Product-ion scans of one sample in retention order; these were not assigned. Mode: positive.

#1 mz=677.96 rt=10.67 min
# m/z	height
409.27	27
438.29	20
525.35	31
554.37	29
583.40	21
675.45	23
675.95	18
677.71	94
677.96	100
678.21	43

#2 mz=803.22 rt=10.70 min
# m/z	height
117.10	15
157.13	14
409.27	14
438.29	17
467.31	16
467.81	14
496.33	14
802.89	93
803.23	100
803.56	70

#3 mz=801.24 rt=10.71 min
# m/z	height
117.10	91
175.14	65
389.26	55
409.27	79
438.29	92
447.30	77
467.31	100
496.34	59
525.35	66
563.37	52

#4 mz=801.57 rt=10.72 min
# m/z	height
117.10	93
157.13	77
380.25	73
409.27	95
438.29	82
447.29	76
525.35	71
554.38	100
737.50	75
795.54	76

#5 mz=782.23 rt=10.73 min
# m/z	height
87.05	60
117.10	100
175.14	69
186.13	59
447.29	96
467.31	65
496.34	95
525.85	59
554.38	63
563.38	58

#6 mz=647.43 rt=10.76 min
# m/z	height
87.05	10
438.29	16
496.33	17
583.40	11
644.44	25
644.69	27
644.94	17
645.19	18
647.43	100
647.76	96

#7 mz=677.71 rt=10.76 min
# m/z	height
409.27	21
438.29	25
496.33	21
525.35	26
554.38	17
675.45	18
677.41	67
677.46	40
677.71	100
677.96	88

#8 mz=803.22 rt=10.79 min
# m/z	height
409.27	11
438.29	18
467.31	15
496.33	14
525.35	11
554.37	14
737.50	11
802.89	75
803.23	100
803.56	58

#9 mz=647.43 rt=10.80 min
# m/z	height
87.05	16
380.25	14
409.27	13
438.29	13
644.44	22
644.69	38
644.94	19
645.19	21
647.43	100
647.76	82

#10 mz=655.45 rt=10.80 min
# m/z	height
226.95	14
447.30	8
496.33	8
525.35	12
651.71	9
651.94	43
652.20	28
652.44	12
655.44	42
655.70	100

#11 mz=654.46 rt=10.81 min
# m/z	height
216.93	14
226.96	20
447.29	9
583.39	9
651.44	51
651.70	100
651.95	93
652.20	48
652.45	26
654.43	9

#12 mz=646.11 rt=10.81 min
# m/z	height
117.10	39
216.93	48
380.25	36
389.25	34
409.27	42
438.29	67
496.33	56
554.38	38
644.44	100
646.43	93

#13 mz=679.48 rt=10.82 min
# m/z	height
438.29	16
467.31	18
612.42	14
676.96	19
677.21	24
677.42	67
677.46	100
677.71	92
677.96	76
679.46	22

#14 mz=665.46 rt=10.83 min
# m/z	height
87.05	39
117.10	100
158.97	31
175.14	41
186.13	37
226.95	68
438.29	35
662.45	37
662.71	52
663.45	34

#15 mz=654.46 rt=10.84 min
# m/z	height
117.10	14
158.97	11
226.95	20
438.29	12
651.45	59
651.70	100
651.95	71
652.20	35
652.45	20
652.70	10

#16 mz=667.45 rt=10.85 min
# m/z	height
117.09	10
157.11	8
226.95	26
409.27	8
525.35	8
667.11	44
667.20	24
667.45	100
667.70	10
667.79	88

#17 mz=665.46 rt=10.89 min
# m/z	height
87.05	36
117.10	54
158.97	49
175.14	42
186.13	32
226.96	100
380.25	37
496.34	29
525.36	36
662.46	33

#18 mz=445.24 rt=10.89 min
# m/z	height
175.04	11
176.07	12
341.19	8
399.24	21
400.24	9
443.26	5
443.34	45
445.24	100

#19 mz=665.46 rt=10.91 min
# m/z	height
87.05	96
117.10	74
157.11	64
158.97	89
175.14	73
226.96	100
409.27	48
525.35	57
583.40	71
663.46	48

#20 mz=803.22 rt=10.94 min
# m/z	height
117.10	15
409.27	11
438.29	16
467.31	17
496.33	13
496.83	10
525.35	12
802.89	87
803.23	100
803.56	56

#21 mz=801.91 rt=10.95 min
# m/z	height
117.10	100
157.13	71
380.25	66
438.29	70
447.29	61
467.31	73
496.33	94
525.35	66
554.37	67
679.46	62

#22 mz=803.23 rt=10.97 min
# m/z	height
438.29	14
447.29	11
467.32	12
467.81	9
496.33	15
496.83	11
525.35	13
802.89	79
803.23	100
803.56	78

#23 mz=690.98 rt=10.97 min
# m/z	height
158.97	35
226.95	69
409.27	28
496.34	27
687.97	80
688.22	100
688.47	87
688.73	86
689.22	28
689.45	37

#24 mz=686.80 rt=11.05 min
# m/z	height
87.05	21
117.10	12
175.14	16
313.20	12
389.26	12
612.42	11
679.45	9
686.45	85
686.80	100
687.14	94

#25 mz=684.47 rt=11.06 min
# m/z	height
87.05	31
115.08	13
117.10	29
203.13	17
679.46	13
680.96	69
681.21	100
681.46	76
681.71	40
681.96	19

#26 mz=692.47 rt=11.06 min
# m/z	height
157.12	11
216.93	11
226.95	31
467.31	16
525.85	12
688.98	11
689.45	11
692.22	100
692.47	74
692.72	43

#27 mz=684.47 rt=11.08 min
# m/z	height
87.05	48
117.09	16
175.14	19
226.95	14
233.18	16
680.97	51
681.22	100
681.46	88
681.72	37
681.97	17

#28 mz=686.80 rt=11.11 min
# m/z	height
81.04	6
87.05	24
117.10	12
186.13	6
438.29	6
467.31	6
496.33	6
686.45	100
686.79	93
687.13	67

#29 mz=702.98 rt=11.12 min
# m/z	height
117.10	17
158.97	12
226.95	56
362.93	11
438.29	17
467.32	15
489.33	14
525.35	11
702.97	42
703.23	100

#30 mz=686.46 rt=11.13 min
# m/z	height
81.04	6
87.05	23
117.10	12
175.14	5
226.96	5
417.25	6
496.33	6
686.12	77
686.45	94
686.80	100

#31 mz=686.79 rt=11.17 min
# m/z	height
87.05	18
117.10	11
226.95	7
233.18	10
438.29	7
467.31	7
671.13	7
686.45	100
686.79	93
687.13	68

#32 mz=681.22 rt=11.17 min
# m/z	height
87.05	22
175.14	15
233.18	14
389.25	12
496.33	15
678.42	21
679.46	20
680.96	65
681.21	100
681.46	53

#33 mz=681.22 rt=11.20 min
# m/z	height
87.05	14
157.13	12
216.93	12
409.27	16
431.29	11
677.71	20
678.41	24
680.97	56
681.21	87
681.47	100

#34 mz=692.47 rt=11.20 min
# m/z	height
226.95	23
380.25	13
438.29	13
447.30	18
554.37	23
689.45	13
690.46	12
692.22	100
692.47	76
692.72	50

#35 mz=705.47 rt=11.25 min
# m/z	height
87.05	20
158.97	13
226.96	49
702.74	11
702.98	34
703.22	47
703.48	37
703.72	21
705.47	83
705.80	100

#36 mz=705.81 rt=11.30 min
# m/z	height
87.05	20
158.97	9
226.95	39
702.98	15
703.23	30
703.47	16
703.73	10
705.47	91
705.80	100
706.14	88

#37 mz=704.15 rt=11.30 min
# m/z	height
87.05	51
117.10	52
145.09	21
158.97	31
226.95	100
362.93	25
467.31	22
505.35	19
690.12	19
704.48	20

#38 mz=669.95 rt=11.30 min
# m/z	height
87.05	13
158.97	21
226.95	34
666.21	13
666.45	34
666.71	31
667.11	15
667.22	16
669.95	72
670.20	100

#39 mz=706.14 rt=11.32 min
# m/z	height
87.05	17
117.10	10
226.96	20
702.98	11
703.23	17
703.48	11
703.73	11
705.80	100
706.14	78
706.48	60

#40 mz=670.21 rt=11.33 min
# m/z	height
158.97	18
226.96	36
666.71	20
666.96	20
667.12	13
667.21	10
667.44	18
669.94	62
670.20	74
670.45	100

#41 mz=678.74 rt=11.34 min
# m/z	height
216.93	17
438.29	21
496.33	33
554.37	20
583.40	27
675.45	24
676.46	19
676.97	64
677.22	100
678.41	38

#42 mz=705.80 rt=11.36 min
# m/z	height
87.05	21
117.10	11
226.95	35
702.98	8
703.23	22
703.48	15
705.47	90
705.80	100
705.98	11
706.14	87

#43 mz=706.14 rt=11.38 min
# m/z	height
87.05	19
117.10	11
158.97	11
226.95	35
702.99	12
703.23	17
703.48	14
705.81	100
706.14	81
706.48	99

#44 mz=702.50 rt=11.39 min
# m/z	height
87.05	52
117.10	27
175.14	21
203.13	28
226.95	100
362.93	18
417.25	16
698.95	40
699.46	35
702.73	19

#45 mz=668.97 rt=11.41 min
# m/z	height
158.97	18
226.96	58
665.96	60
666.21	100
666.46	85
666.71	47
666.77	27
666.96	30
667.11	19
667.20	16

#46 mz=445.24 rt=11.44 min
# m/z	height
90.98	5
176.07	5
341.20	5
399.24	19
443.30	16
443.34	18
445.24	100

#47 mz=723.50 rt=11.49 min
# m/z	height
87.05	97
117.10	63
158.97	66
200.13	57
226.96	100
341.19	49
467.32	48
709.82	48
721.16	46
721.49	60

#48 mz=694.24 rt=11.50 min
# m/z	height
117.09	37
216.93	48
226.96	91
525.35	65
554.37	53
691.45	61
691.97	80
692.22	100
692.47	80
692.72	56

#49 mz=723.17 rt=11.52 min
# m/z	height
87.05	100
175.14	23
200.13	28
203.13	52
216.93	44
226.96	44
261.18	40
352.90	23
706.72	24
720.49	25

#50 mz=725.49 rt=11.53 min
# m/z	height
87.05	14
175.14	6
200.13	6
203.13	7
226.96	8
341.19	6
709.49	6
725.15	100
725.49	74
725.83	40

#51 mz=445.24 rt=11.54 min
# m/z	height
90.98	7
175.04	7
176.07	10
341.20	10
399.24	16
443.30	9
443.34	20
445.24	100
445.31	10

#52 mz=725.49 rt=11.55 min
# m/z	height
87.05	20
99.09	5
117.10	8
175.14	6
203.13	8
226.96	7
725.15	100
725.25	5
725.49	66
725.83	35

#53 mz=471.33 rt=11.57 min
# m/z	height
469.31	5
471.23	6
471.33	100

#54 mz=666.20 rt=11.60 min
# m/z	height
158.97	14
226.95	48
409.27	14
467.31	17
496.33	18
525.35	10
525.85	10
665.96	49
666.21	100
666.46	70

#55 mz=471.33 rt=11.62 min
# m/z	height
135.01	5
469.32	6
471.33	100

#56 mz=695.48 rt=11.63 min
# m/z	height
226.95	28
438.29	13
496.33	11
496.83	12
612.42	12
692.22	16
692.47	15
695.23	63
695.48	100
695.72	60

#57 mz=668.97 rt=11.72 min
# m/z	height
90.98	11
158.97	16
226.95	48
665.96	68
666.21	100
666.46	91
666.71	44
666.77	12
666.96	13
667.45	13

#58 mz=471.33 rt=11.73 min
# m/z	height
135.01	5
471.33	100

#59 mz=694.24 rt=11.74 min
# m/z	height
158.97	34
226.96	100
415.95	35
438.29	44
554.88	34
583.40	38
691.47	34
691.73	49
691.98	65
692.23	34

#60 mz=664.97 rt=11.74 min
# m/z	height
117.10	25
158.97	51
226.96	100
380.25	25
447.30	20
467.31	21
467.81	19
496.34	41
525.36	20
554.37	23

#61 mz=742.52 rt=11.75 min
# m/z	height
87.05	100
117.10	35
203.13	54
739.25	66
739.51	68
739.76	43
740.01	36
740.25	33
740.50	45
742.76	41

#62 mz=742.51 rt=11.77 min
# m/z	height
87.05	91
203.13	43
226.96	42
341.20	40
739.02	57
739.26	66
739.51	100
739.76	71
742.51	58
742.76	68

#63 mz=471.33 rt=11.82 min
# m/z	height
135.01	6
469.32	5
469.39	7
471.33	100

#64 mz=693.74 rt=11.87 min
# m/z	height
216.93	49
226.95	100
554.38	33
554.87	28
690.47	25
691.46	61
691.73	76
691.98	30
692.23	43
693.45	29

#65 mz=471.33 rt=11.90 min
# m/z	height
471.33	100

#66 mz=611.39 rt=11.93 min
# m/z	height
87.05	8
90.98	6
158.97	8
172.99	7
200.95	8
226.96	7
362.82	6
430.81	6
609.41	5
611.39	100

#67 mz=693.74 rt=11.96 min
# m/z	height
158.97	46
226.95	47
438.29	26
525.36	26
583.39	27
690.47	26
691.47	100
691.73	69
691.98	47
692.23	27

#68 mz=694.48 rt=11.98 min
# m/z	height
158.97	56
175.14	36
216.93	67
226.96	83
554.37	52
612.41	49
691.47	88
691.73	100
691.97	45
692.22	62

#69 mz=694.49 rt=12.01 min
# m/z	height
216.93	26
226.95	100
554.37	30
583.39	23
583.90	22
691.47	66
691.73	54
691.98	45
692.23	35
692.47	31

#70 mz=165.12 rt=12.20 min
# m/z	height
66.04	11
107.07	100
108.07	6
124.09	83
125.10	8
148.09	11
163.10	6

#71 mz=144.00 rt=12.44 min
# m/z	height
72.94	14
84.97	100
97.97	18
102.98	18
113.97	16
116.97	25
118.95	16
121.97	25
122.02	20
131.98	13

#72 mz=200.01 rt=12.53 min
# m/z	height
138.97	6
140.97	11
150.96	6
156.98	10
158.98	33
168.98	6
174.99	22
176.99	100
178.99	5
195.00	22

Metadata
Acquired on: impact
This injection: run type: blank; method: LC-MS C18 positive ESI, maXis Impact
Accession: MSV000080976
